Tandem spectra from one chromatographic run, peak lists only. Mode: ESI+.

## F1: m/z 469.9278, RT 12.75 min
(158.9649) 100.0
(129.9900) 55.7
(197.9803) 34.9
(132.9915) 33.3
(255.0808) 32.3
(200.9516) 30.2
(429.2671) 29.2
(468.3286) 28.1
(403.1754) 27.1
(150.1295) 26.0
(423.3296) 23.4
(209.0778) 21.9
(339.9652) 21.9
(468.2553) 21.9
(198.0811) 20.3
(263.1729) 20.3
(147.0076) 19.3
(265.9584) 18.2
(116.0521) 14.6
(198.0027) 12.5
(130.9955) 12.0
(468.3759) 7.3

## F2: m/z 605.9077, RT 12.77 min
(200.9547) 100.0
(226.9529) 41.1
(265.9653) 21.8
(197.9756) 14.2
(227.9636) 13.8
(282.3152) 13.4
(356.9265) 13.2
(254.2899) 13.0
(403.1953) 12.8
(266.9736) 12.4
(129.9884) 12.2
(202.9933) 11.6
(283.1216) 11.6
(475.3273) 11.6
(302.2194) 11.4
(421.8976) 11.2
(434.8932) 10.8
(180.9538) 10.6
(520.5854) 10.6
(221.9728) 10.4
(603.3674) 10.4
(336.9296) 10.2

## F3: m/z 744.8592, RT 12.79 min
(226.9553) 100.0
(404.9185) 65.1
(362.9308) 54.2
(472.9052) 39.1
(474.9400) 38.8
(709.3870) 38.8
(469.9261) 31.5
(336.9278) 30.0
(742.5539) 30.0
(294.9394) 29.1
(401.9487) 27.6
(498.9019) 27.3
(265.9703) 23.0
(608.8872) 23.0
(430.9168) 22.4
(540.9043) 22.4
(406.9502) 20.6
(493.2790) 20.0
(549.2562) 19.1
(272.9806) 18.2
(195.0092) 17.9
(609.8964) 17.9

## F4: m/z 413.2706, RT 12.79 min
(150.1285) 100.0
(150.1612) 39.5
(301.1443) 38.4
(135.1045) 31.9
(140.9556) 30.3
(197.0880) 29.2
(201.1008) 29.2
(116.0500) 27.6
(219.1178) 27.0
(305.2264) 26.5
(411.2152) 26.0
(207.0998) 21.1
(243.0802) 18.9
(299.2444) 18.4
(343.1357) 14.6
(151.1285) 4.9

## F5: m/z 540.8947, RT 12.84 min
(200.9549) 100.0
(129.9888) 63.7
(135.0045) 47.8
(181.0850) 38.6
(226.9574) 37.5
(270.9795) 33.1
(362.9449) 30.3
(159.9689) 24.7
(282.3319) 24.3
(130.9613) 23.5
(243.9512) 23.5
(134.0194) 22.3
(202.9961) 22.3
(485.3900) 22.3
(158.9633) 21.5
(515.4056) 21.5
(485.2496) 21.1
(252.9113) 19.5
(538.5950) 18.7
(479.5672) 18.3
(454.8814) 17.9
(197.0824) 17.5

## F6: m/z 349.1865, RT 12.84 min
(349.1890) 100.0
(347.2548) 34.1
(334.1631) 25.4
(211.1202) 21.0
(216.0413) 13.5
(347.0249) 11.1

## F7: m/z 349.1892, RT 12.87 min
(349.1890) 100.0
(336.1524) 19.0
(195.1065) 13.2
(304.2051) 12.9
(255.0236) 11.5
(156.0837) 10.6
(226.0386) 9.5
(330.2672) 6.9

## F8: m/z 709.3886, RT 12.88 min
(226.9568) 100.0
(644.5352) 71.2
(643.5338) 63.8
(378.9275) 60.9
(200.9484) 58.6
(362.9332) 41.4
(270.9228) 36.2
(692.8142) 36.2
(294.9428) 35.6
(379.9432) 35.6
(304.9762) 33.9
(336.9264) 33.9
(228.9593) 33.3
(706.5179) 32.2
(284.9160) 31.6
(607.3907) 31.0
(642.4886) 31.0
(218.9252) 30.5
(507.1392) 29.3
(232.1019) 27.0
(216.9256) 26.4
(234.8997) 26.4

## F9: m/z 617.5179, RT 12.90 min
(617.5162) 100.0
(265.9665) 39.4
(158.9611) 24.0
(326.9986) 20.9
(488.8512) 20.2
(216.9274) 19.9
(406.8963) 19.5
(615.4629) 19.5
(245.0638) 19.2
(230.9330) 18.8
(540.9160) 18.5
(588.8054) 18.5
(294.9428) 18.2
(301.2169) 17.8
(165.0479) 17.5
(226.9540) 17.1
(335.2663) 17.1
(274.9603) 16.8
(90.9762) 16.4
(276.9539) 16.4
(313.2758) 16.4
(362.9260) 15.8

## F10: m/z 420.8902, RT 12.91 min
(158.9654) 100.0
(226.9549) 79.6
(216.9253) 72.0
(235.1071) 61.0
(353.2684) 50.8
(401.2914) 50.0
(228.9623) 47.5
(218.9187) 44.9
(135.0096) 43.2
(301.1651) 43.2
(90.9762) 39.8
(419.2789) 39.0
(224.1396) 38.1
(307.8747) 38.1
(419.2244) 38.1
(262.1472) 37.3
(353.0755) 34.7
(174.9382) 31.3
(263.1664) 31.3
(308.9022) 22.0
(403.9350) 18.6
(353.3186) 10.2

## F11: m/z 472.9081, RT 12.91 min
(129.9888) 100.0
(200.9516) 96.6
(226.9518) 62.6
(135.0040) 53.1
(137.0592) 42.8
(132.9925) 37.4
(202.9933) 34.0
(329.1687) 34.0
(267.9729) 33.3
(471.2877) 32.6
(197.9691) 32.0
(471.3280) 32.0
(269.9475) 31.3
(134.0148) 29.9
(298.9071) 29.2
(136.0151) 27.2
(439.2244) 27.2
(412.3379) 26.5
(314.2876) 23.1
(470.4715) 23.1
(158.9611) 21.8
(334.8729) 21.8

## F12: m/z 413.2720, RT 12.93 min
(150.1287) 100.0
(413.2779) 70.6
(158.9686) 48.2
(123.0429) 41.3
(189.0141) 41.3
(162.9580) 37.1
(343.2094) 35.7
(209.0778) 32.9
(151.1358) 32.2
(116.0542) 31.5
(162.9402) 30.8
(135.0073) 29.4
(326.1714) 27.3
(256.0607) 25.2
(137.0569) 24.5
(383.2282) 22.4
(371.3111) 14.7
(371.1615) 9.8

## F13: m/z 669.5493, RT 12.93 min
(226.9534) 100.0
(669.5491) 89.8
(283.2678) 63.4
(200.9541) 55.1
(667.4109) 53.7
(265.9609) 40.7
(243.9404) 29.6
(348.8996) 29.6
(311.2964) 29.2
(430.9285) 28.2
(270.9816) 27.8
(135.0027) 26.9
(300.3057) 26.4
(341.1111) 25.0
(121.1013) 24.1
(158.9653) 23.1
(556.8804) 23.1
(366.9153) 22.7
(495.2435) 22.7
(434.9015) 22.2
(259.9174) 21.8
(271.9884) 21.3

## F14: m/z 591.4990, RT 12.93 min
(591.4996) 100.0
(226.9509) 69.0
(158.9711) 48.4
(589.4213) 34.8
(589.4595) 29.9
(413.2881) 29.3
(129.9968) 28.8
(208.9461) 27.2
(323.2057) 27.2
(385.1787) 27.2
(350.1945) 26.6
(301.1823) 26.1
(387.1654) 26.1
(256.9723) 25.5
(298.9209) 25.0
(516.9791) 24.5
(556.8398) 24.5
(529.4933) 23.9
(135.0062) 23.4
(314.2700) 23.4
(200.9428) 22.8
(388.8825) 22.8

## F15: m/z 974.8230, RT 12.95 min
(430.9190) 100.0
(226.9524) 62.7
(566.8969) 51.2
(498.9087) 49.7
(362.9283) 44.2
(630.6196) 29.7
(631.6161) 29.4
(567.8857) 27.9
(265.9795) 25.5
(770.8561) 25.1
(702.8696) 23.3
(474.0959) 21.5
(971.7325) 20.3
(569.8895) 19.7
(634.8812) 19.7
(158.9694) 18.8
(500.9420) 18.8
(638.8768) 18.8
(322.9982) 18.5
(566.9500) 18.5
(264.2602) 17.9
(159.9790) 17.6

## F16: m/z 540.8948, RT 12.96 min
(200.9560) 100.0
(135.0048) 51.7
(226.9538) 33.9
(538.5995) 33.5
(158.9680) 32.9
(132.9858) 22.5
(129.9925) 20.8
(245.0732) 20.5
(145.9670) 19.5
(214.0888) 19.5
(287.0835) 18.5
(335.0623) 17.4
(270.9798) 16.4
(314.8912) 16.4
(198.2240) 15.8
(232.0564) 15.8
(309.2661) 15.8
(265.9617) 15.1
(336.9320) 14.4
(175.1304) 14.1
(232.9364) 14.1
(202.9565) 13.8

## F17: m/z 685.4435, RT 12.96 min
(685.4451) 100.0
(226.9554) 85.9
(617.5235) 58.6
(150.1309) 52.7
(362.9313) 49.2
(158.9651) 37.9
(618.5248) 32.4
(230.9348) 29.3
(537.9069) 28.1
(321.1802) 24.2
(411.1910) 24.2
(200.9507) 23.8
(270.9819) 23.4
(265.9630) 22.7
(106.9503) 21.5
(551.8245) 21.5
(271.0800) 21.1
(682.5525) 21.1
(683.4324) 20.7
(575.8723) 20.3
(683.0153) 19.9
(342.8850) 19.1

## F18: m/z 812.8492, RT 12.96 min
(150.1297) 100.0
(810.6051) 51.5
(226.9550) 35.1
(151.1331) 25.0
(158.9633) 20.0
(608.8768) 20.0
(474.9489) 18.8
(430.9183) 17.4
(610.9240) 16.9
(362.9249) 16.7
(793.6793) 16.3
(469.9265) 15.3
(472.9064) 14.9
(809.6991) 14.9
(270.9801) 13.8
(413.2922) 12.2
(321.1481) 12.0
(609.8915) 11.8
(336.9357) 11.4
(542.6624) 10.7
(404.9206) 10.5
(421.2643) 10.5

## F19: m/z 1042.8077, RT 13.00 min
(430.9207) 100.0
(498.9052) 60.3
(566.9005) 59.0
(702.8691) 54.7
(226.9522) 53.0
(362.9333) 53.0
(770.8601) 50.0
(634.8784) 49.6
(921.2974) 33.3
(463.2174) 30.3
(794.7877) 28.6
(502.9101) 27.8
(568.9064) 26.9
(838.9166) 26.9
(242.9267) 23.9
(835.6802) 23.9
(1008.7808) 23.1
(472.9223) 21.8
(500.9598) 21.8
(703.8729) 21.8
(791.9064) 21.8
(861.3201) 21.8

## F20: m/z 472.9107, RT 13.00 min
(200.9533) 100.0
(130.9932) 35.8
(385.3974) 33.8
(407.1412) 33.3
(129.9886) 29.9
(123.0429) 28.9
(200.0664) 27.9
(158.9624) 27.4
(180.9217) 27.4
(202.9848) 25.5
(207.1829) 24.5
(226.9487) 24.5
(286.1199) 23.5
(135.0027) 23.0
(136.0081) 23.0
(135.0883) 22.5
(150.1393) 21.6
(197.9775) 21.6
(303.1889) 21.6
(443.1957) 20.6
(391.1582) 20.1
(271.9819) 19.1

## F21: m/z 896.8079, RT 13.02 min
(226.9562) 100.0
(362.9314) 49.2
(430.9187) 33.6
(498.9137) 21.6
(352.8938) 17.2
(556.8550) 16.7
(489.8902) 16.4
(485.9184) 16.1
(469.9192) 15.8
(228.9563) 15.0
(420.9042) 15.0
(474.9586) 15.0
(491.9318) 14.8
(810.5694) 14.8
(690.3007) 14.2
(711.8576) 14.2
(646.7988) 13.7
(671.8322) 13.7
(832.6680) 13.7
(265.9698) 13.4
(870.6202) 13.4
(158.9652) 13.1

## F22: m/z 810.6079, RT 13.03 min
(226.9557) 100.0
(336.9304) 94.0
(150.1275) 92.2
(404.9145) 78.8
(265.9677) 72.1
(810.5995) 61.3
(472.9117) 49.1
(807.6614) 46.1
(184.0820) 43.1
(751.5301) 40.1
(158.9650) 37.5
(362.9275) 33.8
(200.9513) 31.6
(467.2482) 27.5
(634.8739) 25.7
(430.9039) 24.9
(605.5923) 23.4
(628.5329) 23.0
(472.3641) 22.7
(270.9687) 22.3
(430.9361) 22.3
(808.4941) 22.3

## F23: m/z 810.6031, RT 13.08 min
(208.0008) 100.0
(810.6084) 99.3
(751.5374) 81.4
(226.9555) 79.4
(150.1323) 69.9
(430.9219) 49.0
(184.0746) 48.2
(336.9308) 45.1
(404.9214) 33.9
(401.9452) 32.2
(158.9661) 29.7
(472.9088) 28.0
(605.5621) 26.2
(627.5410) 25.9
(294.9342) 23.1
(566.8813) 23.1
(540.8743) 22.7
(146.9807) 22.4
(752.5188) 22.4
(728.8215) 22.0
(808.6502) 21.7
(284.9463) 21.0

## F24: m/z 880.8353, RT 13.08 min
(226.9547) 100.0
(362.9348) 51.6
(472.9139) 51.6
(608.8893) 48.4
(158.9611) 47.6
(744.8749) 42.7
(609.8928) 39.8
(540.8905) 39.4
(811.6035) 37.8
(878.6038) 33.3
(810.6166) 26.8
(698.8184) 26.0
(838.5074) 25.6
(574.8555) 24.0
(813.9158) 23.2
(404.9102) 22.8
(605.5692) 22.8
(678.1298) 22.4
(744.8279) 21.9
(184.0753) 21.1
(498.9061) 21.1
(745.8929) 21.1

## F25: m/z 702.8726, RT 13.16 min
(226.9552) 100.0
(362.9301) 24.5
(158.9653) 15.8
(430.9198) 15.0
(184.0752) 14.7
(294.9421) 12.0
(227.9561) 7.3

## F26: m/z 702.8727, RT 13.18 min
(226.9548) 100.0
(362.9305) 34.2
(184.0757) 15.2
(430.9168) 11.5
(294.9427) 11.1
(227.9561) 7.3
(158.9650) 6.8

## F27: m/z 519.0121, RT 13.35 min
(498.4991) 100.0
(451.4922) 95.3
(480.4757) 72.9
(442.4946) 65.5
(138.0653) 57.4
(256.8894) 52.1
(182.0235) 51.4
(424.4769) 50.7
(507.5067) 50.0
(420.8273) 48.7
(403.8110) 44.6
(282.9153) 42.6
(460.4930) 42.6
(407.9769) 41.2
(454.1135) 40.6
(471.8092) 40.6
(481.2379) 40.6
(453.1343) 39.9
(455.8285) 39.9
(436.8502) 37.8
(445.8154) 37.8
(454.8475) 36.5

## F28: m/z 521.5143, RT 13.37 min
(507.5009) 100.0
(395.4870) 86.3
(442.4887) 71.7
(498.4954) 48.9
(480.4828) 45.7
(424.4785) 45.2
(480.9866) 43.4
(480.5135) 39.7
(406.7828) 36.1
(450.8200) 36.1
(443.7531) 33.8
(414.2152) 33.3
(419.2913) 33.3
(454.4995) 32.9
(379.2608) 32.4
(413.8345) 30.6
(408.8134) 30.1
(436.3179) 30.1
(123.0826) 29.7
(509.9970) 29.7
(421.7873) 29.2
(464.4904) 29.2

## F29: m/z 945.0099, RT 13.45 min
(816.3477) 100.0
(453.2275) 86.9
(325.2017) 77.7
(849.5739) 71.0
(520.5011) 69.8
(777.6675) 69.8
(823.1569) 64.5
(883.1019) 64.5
(295.1582) 63.2
(563.4040) 63.2
(799.1250) 61.9
(313.1878) 59.2
(366.1444) 56.6
(732.6897) 55.3
(888.6047) 55.3
(538.5441) 51.3
(571.2396) 51.3
(283.2289) 48.7
(204.0779) 44.8
(897.4542) 44.8
(806.7098) 43.4
(945.0121) 43.4

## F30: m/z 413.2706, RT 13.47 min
(370.8897) 100.0
(334.8626) 78.6
(350.8788) 69.9
(316.8587) 54.2
(352.8721) 51.5
(372.8783) 49.8
(372.2167) 48.5
(274.8963) 41.0
(363.8555) 39.3
(215.1296) 37.5
(310.9286) 35.4
(313.9279) 35.4
(319.8548) 34.1
(353.8239) 34.1
(297.9205) 32.7
(305.8979) 31.9
(320.8843) 31.0
(377.9519) 30.6
(252.9117) 29.2
(343.1726) 29.2
(317.8754) 28.8
(368.3885) 28.8

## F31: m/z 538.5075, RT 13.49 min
(498.4965) 100.0
(507.5047) 66.1
(451.4970) 50.3
(442.4949) 37.7
(508.0078) 34.9
(499.0081) 32.8
(424.4842) 31.2
(480.4894) 24.4
(433.4901) 21.9
(489.4958) 21.6
(395.4826) 19.1
(481.0065) 15.6
(339.4041) 14.8
(431.7820) 13.3
(422.8588) 13.1
(416.8237) 13.0
(424.9732) 13.0
(404.4872) 11.8
(473.1707) 11.8
(442.9779) 11.4
(457.1806) 11.4
(463.0138) 11.4

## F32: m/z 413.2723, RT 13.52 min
(310.9217) 100.0
(352.8757) 81.7
(370.8880) 77.4
(369.9006) 73.9
(256.8894) 71.8
(292.9084) 67.6
(368.8929) 66.2
(350.8769) 61.3
(332.8650) 60.5
(282.8472) 59.9
(319.3745) 59.1
(369.3579) 57.0
(319.9652) 54.9
(212.9401) 47.9
(338.8433) 46.5
(354.8833) 44.4
(372.8855) 44.4
(316.8599) 43.7
(262.8663) 42.3
(315.8632) 42.3
(162.9478) 41.6
(266.8696) 41.6

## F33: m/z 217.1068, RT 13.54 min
(179.9913) 100.0
(202.9576) 91.7
(194.9176) 79.6
(158.9661) 71.3
(146.9973) 66.7
(175.9452) 64.8
(172.8937) 63.9
(145.9622) 60.2
(170.9496) 60.2
(111.9722) 59.3
(155.9420) 59.3
(174.9698) 58.3
(175.0356) 58.3
(148.9346) 57.4
(192.9427) 57.4
(136.9241) 56.5
(164.9277) 56.5
(182.9322) 55.6
(124.0117) 54.6
(176.9392) 54.6
(143.0816) 53.7
(100.9889) 52.8

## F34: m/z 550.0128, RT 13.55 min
(498.5010) 100.0
(519.0132) 99.4
(115.9601) 63.5
(442.4990) 62.9
(526.9972) 62.9
(501.1826) 59.6
(462.2927) 48.3
(528.0123) 48.3
(408.4474) 47.8
(480.5658) 47.8
(519.5078) 47.2
(489.4850) 46.6
(449.3591) 42.7
(498.9987) 39.9
(247.8978) 38.2
(490.4895) 38.2
(481.0104) 37.1
(450.8242) 36.5
(508.5295) 36.5
(113.9712) 35.4
(482.0066) 35.4
(509.4814) 34.8

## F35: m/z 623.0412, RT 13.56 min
(623.0400) 100.0
(540.0175) 50.0
(476.1348) 24.4
(544.7831) 23.7
(393.9696) 22.8
(477.9969) 22.8
(352.9447) 21.8
(416.1251) 20.3
(236.9049) 19.9
(580.3416) 19.6
(163.0520) 19.3
(430.8189) 19.0
(455.9952) 18.3
(244.1332) 17.7
(371.9672) 17.7
(123.0407) 17.1
(273.1319) 17.1
(187.1554) 16.5
(415.9465) 16.5
(585.8489) 15.5
(430.8878) 15.2
(457.9938) 15.2

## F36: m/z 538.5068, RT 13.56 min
(498.4960) 100.0
(507.5027) 71.5
(489.5024) 42.9
(451.4915) 34.7
(432.4926) 31.7
(499.0187) 31.2
(442.4888) 30.4
(480.4886) 28.3
(424.4785) 24.5
(452.7997) 20.0
(348.9182) 18.9
(411.8895) 18.9
(447.9427) 18.7
(510.0341) 18.7
(428.8591) 18.4
(309.8999) 18.1
(395.4821) 18.1
(516.8570) 18.1
(376.8771) 17.6
(519.0173) 17.6
(526.0050) 17.3
(395.9908) 17.1

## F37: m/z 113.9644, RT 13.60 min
(110.9364) 100.0
(109.9409) 15.8

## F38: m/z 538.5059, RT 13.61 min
(498.4988) 100.0
(507.5015) 83.2
(480.4839) 56.8
(451.4947) 49.3
(442.4928) 32.9
(433.4750) 21.6
(508.0116) 18.0
(499.5094) 17.0
(463.0076) 14.3
(498.8685) 13.4
(458.8104) 13.0
(472.2171) 12.4
(397.8464) 12.2
(409.3126) 12.2
(454.8517) 12.2
(502.4800) 12.2
(401.0244) 12.0
(422.8679) 12.0
(462.8535) 11.7
(443.1538) 11.3
(455.1616) 11.1
(421.8445) 10.9

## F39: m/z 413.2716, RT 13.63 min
(334.8653) 100.0
(370.8868) 63.0
(256.8932) 57.4
(314.8611) 47.4
(292.9068) 44.6
(355.8726) 44.6
(352.8789) 37.7
(346.3801) 36.5
(274.8957) 34.1
(388.8996) 34.1
(390.9024) 30.5
(276.8976) 30.1
(350.8823) 30.1
(289.8824) 29.7
(332.8604) 29.7
(316.8477) 28.9
(386.8873) 28.9
(301.1513) 28.1
(306.3262) 26.5
(140.9164) 25.7
(225.8891) 25.7
(269.9214) 25.7

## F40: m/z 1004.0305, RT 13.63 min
(944.0001) 100.0
(817.8667) 34.1
(807.1847) 25.8
(944.9919) 25.3
(859.6972) 23.6
(181.0770) 21.8
(800.2844) 21.4
(896.6019) 21.0
(879.5865) 20.1
(946.0255) 18.8
(804.3431) 18.3
(804.8229) 17.9
(845.1016) 17.9
(996.2414) 17.5
(909.9520) 17.0
(918.6476) 16.6
(807.6314) 16.2
(885.5225) 16.2
(890.5576) 15.3
(847.9562) 13.5
(849.6725) 13.5
(923.8000) 13.5

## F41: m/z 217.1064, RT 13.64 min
(200.0012) 100.0
(165.9696) 51.2
(193.9546) 50.6
(178.9329) 50.0
(181.9698) 50.0
(158.9862) 49.4
(161.9560) 47.5
(157.9490) 45.1
(159.9714) 41.4
(196.9679) 41.4
(176.0693) 40.7
(174.9830) 40.1
(192.9885) 40.1
(155.9246) 37.6
(100.9938) 37.0
(161.1137) 36.4
(134.9565) 35.8
(101.9471) 35.2
(143.9495) 35.2
(158.9687) 35.2
(215.0887) 34.6
(167.9626) 34.0

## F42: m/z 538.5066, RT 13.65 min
(498.5012) 100.0
(480.4871) 54.4
(507.5015) 43.8
(451.4966) 42.7
(442.4936) 42.0
(510.0048) 31.9
(498.9987) 28.5
(424.4885) 23.1
(391.8158) 21.5
(382.2821) 19.7
(430.8396) 19.2
(516.5223) 19.2
(425.0142) 18.1
(501.1960) 18.1
(489.4848) 17.9
(413.8426) 17.4
(446.2553) 17.1
(480.9847) 16.3
(193.9906) 16.1
(450.1906) 16.1
(342.8666) 15.8
(107.0862) 15.3

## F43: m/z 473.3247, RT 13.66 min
(473.3244) 100.0
(202.0581) 90.7
(336.8935) 48.3
(411.8143) 46.4
(222.9860) 45.7
(396.8586) 44.4
(301.1444) 41.1
(200.0630) 40.4
(202.1521) 40.4
(416.8562) 39.7
(394.1435) 39.1
(463.7659) 37.7
(371.8405) 37.1
(163.0190) 36.4
(398.3626) 35.8
(236.8926) 35.1
(262.8728) 35.1
(399.9928) 35.1
(150.0490) 34.4
(359.2652) 33.8
(135.0050) 33.1
(368.9105) 33.1

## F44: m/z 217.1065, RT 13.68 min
(183.9376) 100.0
(198.0097) 98.7
(96.9266) 94.7
(162.9605) 88.1
(170.9664) 85.5
(182.9107) 82.9
(194.9176) 81.6
(152.9543) 79.0
(200.0016) 76.3
(140.9624) 75.0
(200.9484) 75.0
(132.0522) 73.7
(147.0003) 73.7
(134.9426) 72.4
(178.9462) 72.4
(185.9296) 67.1
(212.9198) 64.5
(129.9883) 61.9
(176.9762) 61.9
(120.9546) 60.5
(200.9964) 59.2
(116.9371) 56.6

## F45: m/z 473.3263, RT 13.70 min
(473.3259) 100.0
(200.0611) 36.5
(419.8458) 28.0
(329.1543) 22.8
(217.0722) 22.5
(320.8736) 22.5
(343.8845) 21.8
(465.1856) 20.2
(186.0462) 19.9
(350.7683) 19.9
(399.8774) 19.9
(201.0641) 19.5
(312.9131) 19.5
(321.8297) 19.5
(353.1317) 19.5
(332.8983) 19.2
(336.8753) 19.2
(345.8285) 19.2
(199.0543) 18.9
(306.9082) 18.9
(320.8486) 18.6
(332.3828) 18.6

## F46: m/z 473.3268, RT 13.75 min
(473.3249) 100.0
(366.3729) 44.9
(338.0818) 42.4
(202.0683) 39.8
(200.0593) 35.2
(115.9621) 34.2
(339.4151) 34.2
(364.8660) 33.7
(271.1358) 33.2
(315.8207) 33.2
(350.3696) 33.2
(312.8568) 32.6
(338.8910) 32.2
(395.8680) 30.6
(204.9403) 30.1
(330.9295) 30.1
(342.3141) 30.1
(428.8549) 30.1
(350.8540) 29.1
(384.3199) 28.1
(417.8401) 28.1
(455.2933) 28.1

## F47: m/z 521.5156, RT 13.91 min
(442.4962) 100.0
(395.4850) 41.4
(508.0139) 39.6
(498.4981) 38.8
(480.4901) 37.3
(507.5101) 36.9
(499.0009) 34.3
(389.8329) 28.4
(431.0999) 26.5
(489.5291) 25.8
(395.9789) 25.0
(415.8288) 25.0
(505.4555) 25.0
(365.3832) 24.6
(474.5164) 24.6
(292.9128) 24.3
(447.3659) 23.9
(491.4773) 23.5
(410.3279) 23.1
(451.5105) 22.8
(395.7928) 22.0
(397.9774) 21.6

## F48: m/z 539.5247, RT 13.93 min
(498.4973) 100.0
(507.5052) 45.7
(480.4868) 36.1
(451.4954) 23.1
(499.0086) 15.0
(510.0095) 12.6
(424.4810) 11.6
(464.8637) 10.2
(480.9833) 10.2
(508.0073) 9.6
(516.5179) 8.9
(442.4940) 8.5
(386.9762) 8.3
(451.3061) 7.7
(435.7902) 7.3
(517.0151) 7.3
(519.0128) 7.2
(442.9947) 6.8
(508.3097) 6.6
(519.5300) 6.6
(421.8323) 6.1
(489.5187) 6.1

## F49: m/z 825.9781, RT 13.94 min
(825.9781) 100.0
(622.2755) 27.6
(363.3735) 25.8
(376.4175) 24.9
(564.8079) 24.4
(663.1941) 24.4
(611.7804) 24.0
(691.8232) 24.0
(704.2162) 20.4
(751.6710) 20.4
(626.7565) 19.1
(713.4249) 18.7
(569.7328) 18.2
(660.1942) 17.8
(743.6933) 17.8
(756.7977) 17.8
(695.8020) 17.3
(682.9790) 16.9
(786.6899) 16.4
(542.7320) 14.2
(654.7085) 13.3
(685.6654) 13.3

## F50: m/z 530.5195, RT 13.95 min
(507.4999) 100.0
(442.4963) 92.2
(378.0022) 68.0
(424.9937) 66.4
(461.8264) 63.3
(432.8786) 60.9
(516.5042) 59.4
(102.0255) 56.2
(480.4855) 55.5
(510.0015) 55.5
(440.8568) 54.7
(473.8923) 53.1
(381.3372) 52.3
(468.9749) 52.3
(372.4126) 50.0
(431.8440) 47.7
(438.8325) 46.9
(388.4000) 44.5
(444.8690) 44.5
(466.7966) 43.8
(441.7849) 43.0
(506.8211) 43.0

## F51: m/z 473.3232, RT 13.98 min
(473.3264) 100.0
(200.0638) 64.3
(302.8945) 37.5
(352.3168) 33.5
(325.8265) 32.2
(329.8334) 30.8
(313.2195) 29.9
(232.9334) 29.5
(342.3804) 29.0
(311.8333) 28.6
(378.8672) 28.1
(404.8595) 28.1
(302.1848) 27.7
(347.8707) 27.2
(202.0772) 26.3
(301.8874) 26.3
(334.8620) 26.3
(381.3683) 26.3
(346.8803) 25.9
(396.8308) 25.9
(453.3293) 25.9
(378.8385) 25.0

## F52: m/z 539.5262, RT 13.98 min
(498.4998) 100.0
(507.5047) 55.9
(451.4955) 30.0
(480.4874) 23.3
(442.4962) 18.3
(498.6019) 14.4
(489.4999) 14.1
(386.9814) 13.3
(498.9977) 12.4
(395.9921) 11.4
(452.0175) 11.4
(386.4771) 9.8
(424.4762) 9.6
(501.0026) 8.8
(378.3854) 8.5
(508.5042) 8.0
(508.0110) 7.5
(395.4865) 7.2
(403.3593) 7.2
(440.8610) 6.6
(509.0144) 6.6
(473.7797) 6.2

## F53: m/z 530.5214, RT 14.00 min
(507.5099) 100.0
(442.4984) 77.1
(443.5142) 60.0
(418.8333) 57.8
(451.5006) 56.3
(490.0224) 55.6
(520.0291) 55.6
(271.9261) 54.1
(382.3327) 52.6
(489.4851) 52.6
(508.5071) 50.4
(449.8360) 48.1
(386.9932) 47.4
(397.3028) 47.4
(433.5082) 47.4
(424.4765) 46.7
(438.3782) 45.9
(461.8762) 45.9
(480.4712) 45.9
(441.8452) 45.2
(452.3171) 45.2
(460.7963) 45.2

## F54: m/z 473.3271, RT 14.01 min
(473.3223) 100.0
(200.0664) 72.9
(268.1281) 68.2
(319.8976) 65.1
(384.8702) 60.4
(395.8760) 54.2
(354.8728) 53.5
(357.8747) 52.0
(360.1258) 50.4
(403.4872) 50.4
(360.8438) 49.6
(267.1233) 48.1
(410.9086) 48.1
(335.8606) 46.5
(349.8073) 46.5
(376.8501) 46.5
(363.3811) 43.4
(394.8179) 43.4
(414.2800) 43.4
(261.9153) 42.6
(301.1374) 42.6
(119.0883) 41.9

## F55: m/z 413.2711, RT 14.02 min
(334.8601) 100.0
(292.9083) 87.9
(352.8727) 81.9
(310.9200) 76.5
(316.8522) 72.3
(350.8799) 68.7
(256.8847) 47.6
(374.8900) 46.4
(274.8977) 45.8
(359.2502) 44.6
(258.8965) 44.0
(365.3604) 43.4
(305.9223) 42.8
(344.3534) 42.2
(254.8869) 41.6
(254.9092) 41.6
(365.8665) 41.6
(254.0520) 39.8
(352.3766) 39.8
(221.1316) 39.2
(328.9413) 39.2
(372.8804) 39.2

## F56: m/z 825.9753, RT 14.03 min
(207.8050) 100.0
(580.3033) 98.1
(674.2227) 98.1
(640.7697) 96.4
(676.2086) 90.9
(691.1691) 90.9
(705.6957) 87.2
(180.0154) 85.4
(568.3750) 85.4
(576.7658) 81.8
(687.1775) 80.0
(696.7630) 80.0
(571.7297) 76.4
(626.7565) 76.4
(751.0164) 72.7
(527.1696) 70.9
(782.7651) 70.9
(694.7524) 65.5
(766.7397) 61.8
(672.6992) 52.7
(689.7153) 50.9
(697.9980) 50.9

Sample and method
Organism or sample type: Homo sapiens
Mass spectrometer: maXis
Method: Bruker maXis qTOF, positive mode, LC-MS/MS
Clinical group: cystic fibrosis
Extract: ethyl acetate then methanol
Material: sputum
Project: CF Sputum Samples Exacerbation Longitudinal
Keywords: cystic fibrosis, sputum
Repository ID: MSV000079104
